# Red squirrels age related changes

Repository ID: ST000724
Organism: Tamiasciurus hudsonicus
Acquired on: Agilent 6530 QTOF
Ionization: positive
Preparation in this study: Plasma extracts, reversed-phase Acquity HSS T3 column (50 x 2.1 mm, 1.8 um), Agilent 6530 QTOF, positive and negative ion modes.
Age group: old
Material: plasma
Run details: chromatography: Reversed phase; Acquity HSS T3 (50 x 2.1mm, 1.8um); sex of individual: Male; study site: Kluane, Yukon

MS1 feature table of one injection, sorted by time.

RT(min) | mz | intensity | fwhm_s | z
25.78 | 768.556 | 3.1e3 | 7 | 1
25.79 | 860.614 | 1.6e4 | 9 | 1
25.79 | 384.764 | 7.5e3 | 5 | 2
25.80 | 438.790 | 3.6e3 | 11 | 2
25.80 | 786.605 | 1.3e4 | 39 | 1
25.81 | 425.806 | 4.8e3 | 7 | 2
25.81 | 434.298 | 3.0e3 | 6 | 2
25.82 | 182.968 | 5.2e3 | 3 | -
25.82 | 434.294 | 3.0e3 | 6 | 2
25.83 | 822.629 | 1.6e4 | 8 | 1
25.83 | 425.310 | 7.8e3 | 6 | 2
25.83 | 835.631 | 6.8e3 | 5 | -
25.83 | 803.606 | 3.6e3 | 8 | -
25.84 | 844.614 | 8.8e3 | 8 | 1
25.84 | 868.560 | 4.1e3 | 10 | 1
25.85 | 689.514 | 8.2e3 | 5 | 1
25.85 | 776.595 | 5.9e3 | 5 | 1
25.85 | 804.577 | 3.4e3 | 13 | -
25.86 | 780.582 | 1.2e4 | 7 | 1
25.86 | 799.626 | 5.4e3 | 3 | -
25.86 | 803.600 | 4.2e3 | 6 | -
25.88 | 842.603 | 2.1e4 | 6 | 1
25.90 | 665.509 | 6.5e3 | 7 | -
25.90 | 760.613 | 5.2e3 | 5 | 1
25.90 | 666.524 | 3.1e3 | 5 | -
25.91 | 778.576 | 1.6e4 | 5 | 1
25.92 | 800.578 | 8.1e3 | 6 | 1
25.92 | 369.351 | 3.2e3 | 15 | -
25.93 | 773.644 | 1.6e4 | 6 | 1
25.94 | 850.630 | 1.1e4 | 6 | 1
25.94 | 872.611 | 8.1e3 | 4 | 1
25.94 | 126.987 | 3.8e3 | 5 | -
25.95 | 615.496 | 1.5e4 | 5 | 1
25.95 | 817.640 | 6.3e3 | 19 | -
25.96 | 826.630 | 1.5e4 | 15 | 1
25.97 | 848.615 | 1.3e4 | 13 | 1
25.97 | 833.608 | 6.0e3 | 16 | -
25.98 | 837.108 | 8.3e3 | 8 | -
25.98 | 898.597 | 3.2e3 | 5 | -
26.00 | 619.295 | 9.2e3 | 19 | 1
26.00 | 834.101 | 3.5e3 | 11 | 1
26.00 | 955.555 | 3.3e3 | 16 | -
26.00 | 776.600 | 5.5e3 | 3 | -
26.00 | 849.108 | 3.3e3 | 8 | -
26.01 | 918.562 | 3.6e3 | 11 | -
26.02 | 438.792 | 7.2e3 | 6 | 2
26.07 | 665.511 | 6.0e3 | 8 | 1
26.07 | 800.651 | 5.0e3 | 6 | -
26.10 | 894.571 | 8.4e3 | 15 | 1
26.10 | 647.325 | 7.0e3 | 9 | 1
26.10 | 904.595 | 4.0e3 | 15 | -
26.10 | 427.794 | 4.0e3 | 18 | -
26.11 | 844.618 | 2.0e4 | 7 | 1
26.11 | 430.795 | 3.5e3 | 6 | 1
26.11 | 534.393 | 3.1e3 | 9 | -
26.11 | 852.647 | 3.1e3 | 6 | 1
26.15 | 864.645 | 6.0e3 | 11 | 1
26.15 | 418.794 | 3.8e3 | 7 | -
26.15 | 409.772 | 3.5e3 | 7 | 2
26.15 | 806.595 | 3.3e3 | 6 | -
26.16 | 886.624 | 5.0e3 | 8 | -
26.20 | 616.565 | 1.4e4 | 6 | 1
26.20 | 576.574 | 3.0e3 | 6 | 1
26.20 | 778.572 | 1.1e4 | 6 | 1
26.20 | 594.583 | 5.8e3 | 5 | 1
26.20 | 811.619 | 5.6e3 | 4 | -
26.20 | 397.773 | 3.7e3 | 8 | 2
26.20 | 619.530 | 3.6e3 | 6 | 1
26.20 | 826.633 | 3.6e3 | 10 | -
26.21 | 636.557 | 1.6e4 | 5 | 1
26.21 | 601.520 | 9.6e3 | 6 | 1
26.21 | 664.589 | 6.0e3 | 6 | -
26.21 | 329.241 | 3.7e3 | 5 | 2
26.22 | 748.623 | 1.5e4 | 6 | 1
26.23 | 770.604 | 1.0e4 | 7 | 1
26.23 | 772.620 | 8.7e3 | 9 | 1
26.23 | 691.528 | 7.1e3 | 6 | 1
26.24 | 794.602 | 6.6e3 | 9 | -
26.24 | 569.369 | 4.7e3 | 6 | 1
26.26 | 752.558 | 3.3e3 | 6 | 1
26.27 | 802.630 | 2.1e4 | 8 | 1
26.27 | 824.622 | 1.7e4 | 8 | 1
26.27 | 730.576 | 6.2e3 | 7 | 1
26.27 | 835.650 | 3.1e3 | 7 | -
26.27 | 420.793 | 3.0e3 | 8 | 2
26.28 | 862.629 | 7.1e3 | 12 | 1
26.28 | 813.669 | 3.4e3 | 5 | -
26.30 | 840.648 | 8.4e3 | 14 | 1
26.30 | 182.970 | 6.9e3 | 43 | -
26.32 | 852.697 | 3.7e3 | 22 | 1
26.34 | 879.742 | 6.1e3 | 117 | 1
26.35 | 851.703 | 5.5e3 | 34 | -
26.35 | 637.489 | 6.3e3 | 5 | 1
26.35 | 790.628 | 3.3e3 | 11 | 1
26.36 | 666.616 | 3.3e3 | 25 | -
26.40 | 673.582 | 5.0e3 | 17 | 1
26.40 | 906.758 | 4.1e3 | 27 | -
26.41 | 892.738 | 5.2e3 | 34 | 1
26.41 | 920.763 | 4.3e3 | 34 | 1
26.41 | 587.502 | 3.7e3 | 6 | 1
26.43 | 689.568 | 3.6e3 | 16 | 1
26.46 | 406.795 | 4.7e3 | 8 | -
26.47 | 406.797 | 4.5e3 | 5 | 2
26.48 | 413.311 | 7.3e3 | 8 | 2
26.48 | 605.315 | 5.3e3 | 7 | 1
26.49 | 824.652 | 1.1e4 | 8 | 1
26.49 | 754.574 | 5.5e3 | 7 | 1
26.50 | 732.591 | 1.3e4 | 6 | 1
26.50 | 846.638 | 8.7e3 | 7 | 1
26.50 | 804.584 | 3.9e3 | 10 | 1
26.51 | 591.496 | 5.7e3 | 7 | 1
26.52 | 782.600 | 7.3e3 | 6 | 1
26.55 | 995.662 | 5.1e3 | 6 | 1
26.56 | 896.766 | 3.5e3 | 24 | -
26.57 | 780.572 | 3.3e3 | 15 | 1
26.58 | 642.559 | 3.1e3 | 6 | -
26.59 | 182.970 | 5.9e3 | 27 | -
26.60 | 790.633 | 1.4e4 | 8 | 1
26.60 | 812.615 | 1.4e4 | 7 | -
26.60 | 810.607 | 5.0e3 | 19 | 1
26.62 | 426.319 | 1.2e4 | 8 | 2
26.62 | 908.603 | 4.5e3 | 7 | 1
26.62 | 435.305 | 3.2e3 | 7 | 2
26.63 | 838.658 | 3.2e3 | 9 | -
26.63 | 852.670 | 3.1e3 | 4 | -
26.64 | 691.529 | 1.6e4 | 8 | 1
26.64 | 787.647 | 4.3e3 | 6 | -
26.64 | 205.988 | 3.0e3 | 176 | -
26.65 | 605.476 | 4.0e3 | 9 | 1
26.65 | 888.644 | 3.4e3 | 11 | -
26.67 | 917.715 | 3.6e3 | 46 | 1
26.70 | 866.664 | 3.8e3 | 10 | 1
26.71 | 717.549 | 4.4e3 | 7 | 1
26.71 | 894.753 | 3.9e3 | 36 | -
26.72 | 667.532 | 1.3e4 | 15 | -
26.72 | 828.649 | 5.0e3 | 8 | 1
26.72 | 662.602 | 3.7e3 | 8 | 1
26.75 | 893.743 | 3.3e3 | 18 | -
26.76 | 143.031 | 4.3e3 | 111 | -
26.78 | 577.519 | 3.2e3 | 8 | 1
26.80 | 840.649 | 6.7e3 | 9 | 1
26.82 | 817.653 | 7.5e3 | 14 | -
26.82 | 846.643 | 3.2e3 | 7 | 1
26.83 | 158.999 | 3.2e3 | 86 | -
26.84 | 838.636 | 6.4e3 | 13 | -
26.84 | 824.654 | 5.5e3 | 9 | 1
26.86 | 630.578 | 4.8e3 | 8 | 1
26.86 | 818.654 | 3.1e3 | 13 | -
26.87 | 782.600 | 5.8e3 | 8 | 1
26.88 | 816.650 | 1.4e4 | 13 | -
26.89 | 835.654 | 3.6e3 | 10 | 1
26.89 | 839.643 | 3.5e3 | 9 | -
26.93 | 900.715 | 1.8e4 | 54 | -
26.93 | 812.553 | 9.7e3 | 12 | 1
26.93 | 924.800 | 5.0e3 | 51 | -
26.94 | 425.750 | 3.7e3 | 10 | 2
26.94 | 930.763 | 3.4e3 | 85 | -
26.95 | 800.655 | 6.9e3 | 10 | 1
26.95 | 896.769 | 6.5e3 | 40 | -
26.95 | 834.537 | 4.7e3 | 12 | -
26.99 | 839.686 | 3.9e3 | 4 | 1
27.00 | 925.799 | 3.4e3 | 31 | -
27.01 | 839.695 | 3.5e3 | 5 | -
27.01 | 911.564 | 3.1e3 | 104 | -
27.04 | 788.558 | 5.4e3 | 11 | -
27.04 | 929.758 | 5.2e3 | 75 | -
27.06 | 904.740 | 3.0e3 | 10 | -
27.07 | 758.222 | 3.1e3 | 8 | -
27.09 | 666.612 | 7.1e3 | 11 | -
27.10 | 603.536 | 6.3e3 | 8 | 1
27.10 | 638.573 | 6.0e3 | 7 | 1
27.11 | 693.544 | 3.5e3 | 8 | 1
27.15 | 925.790 | 3.0e3 | 12 | -
27.17 | 810.580 | 5.2e3 | 14 | 1
27.18 | 801.685 | 1.4e4 | 9 | 1
27.18 | 823.666 | 4.7e3 | 8 | 1
27.18 | 824.665 | 3.0e3 | 5 | 1
27.19 | 182.971 | 5.9e3 | 26 | -
27.19 | 809.575 | 5.1e3 | 8 | -
27.19 | 420.318 | 3.6e3 | 8 | 2
27.27 | 904.743 | 3.0e3 | 23 | -
27.32 | 866.664 | 8.8e3 | 9 | -
27.33 | 888.652 | 3.6e3 | 9 | -
27.34 | 867.679 | 5.9e3 | 6 | -
27.41 | 185.988 | 3.0e3 | 85 | -
27.42 | 875.712 | 5.7e3 | 96 | 1
27.42 | 182.971 | 5.7e3 | 10 | -
27.43 | 864.647 | 5.7e3 | 9 | 1
27.45 | 842.664 | 1.3e4 | 9 | 1
27.53 | 897.718 | 3.5e3 | 18 | -
27.55 | 669.544 | 8.4e3 | 9 | 1
27.57 | 505.438 | 4.7e3 | 7 | 1
27.58 | 610.353 | 3.1e3 | 9 | 2
27.59 | 644.596 | 2.0e4 | 7 | 1
27.60 | 622.614 | 4.2e3 | 8 | -
27.75 | 673.582 | 6.7e3 | 153 | -
27.79 | 670.607 | 1.3e4 | 7 | -
27.82 | 687.554 | 3.0e3 | 43 | -
27.83 | 669.544 | 7.6e3 | 10 | -
27.85 | 376.313 | 4.1e3 | 8 | 1
27.88 | 687.559 | 3.2e3 | 106 | -
27.89 | 182.972 | 5.4e3 | 24 | -
27.89 | 683.523 | 3.2e3 | 7 | -
27.96 | 427.328 | 3.9e3 | 10 | 2
27.97 | 837.683 | 4.8e3 | 9 | 1
28.00 | 815.701 | 1.4e4 | 10 | 1
28.02 | 182.972 | 5.5e3 | 92 | -
28.04 | 633.510 | 3.1e3 | 11 | -
28.05 | 619.530 | 5.0e3 | 8 | 1
28.06 | 619.527 | 4.7e3 | 9 | 1
28.16 | 902.727 | 3.4e3 | 7 | -
28.31 | 633.507 | 1.3e4 | 8 | 1
28.31 | 143.032 | 4.5e3 | 92 | -
28.31 | 185.111 | 3.0e3 | 26 | -
28.31 | 897.707 | 3.7e3 | 53 | -
28.33 | 933.717 | 3.8e3 | 9 | 1
28.41 | 882.759 | 4.0e3 | 122 | -
28.45 | 645.544 | 1.0e4 | 9 | 1
28.48 | 847.587 | 6.6e3 | 8 | 1
28.50 | 658.612 | 1.0e4 | 8 | 1
28.51 | 158.999 | 3.4e3 | 83 | -
28.52 | 867.741 | 3.7e3 | 101 | -
28.56 | 879.758 | 3.1e3 | 8 | -
28.62 | 886.679 | 4.0e3 | 54 | 1
28.71 | 885.678 | 6.1e3 | 54 | -
28.73 | 659.525 | 7.1e3 | 10 | 1
28.78 | 143.032 | 4.7e3 | 58 | -
28.96 | 608.998 | 3.4e3 | 193 | -
29.11 | 950.731 | 4.3e3 | 68 | -
29.20 | 949.728 | 6.3e3 | 63 | -
29.33 | 878.813 | 3.0e3 | 68 | -
29.36 | 871.715 | 3.5e3 | 46 | -
29.36 | 870.702 | 3.2e3 | 14 | -
29.39 | 935.737 | 5.2e3 | 11 | 1
29.44 | 878.799 | 3.2e3 | 13 | -
29.57 | 877.727 | 3.1e3 | 18 | -
29.58 | 673.615 | 5.8e3 | 8 | 1
29.60 | 672.602 | 1.4e4 | 9 | -
29.61 | 895.683 | 1.1e4 | 29 | 1
29.65 | 897.700 | 3.0e3 | 14 | -
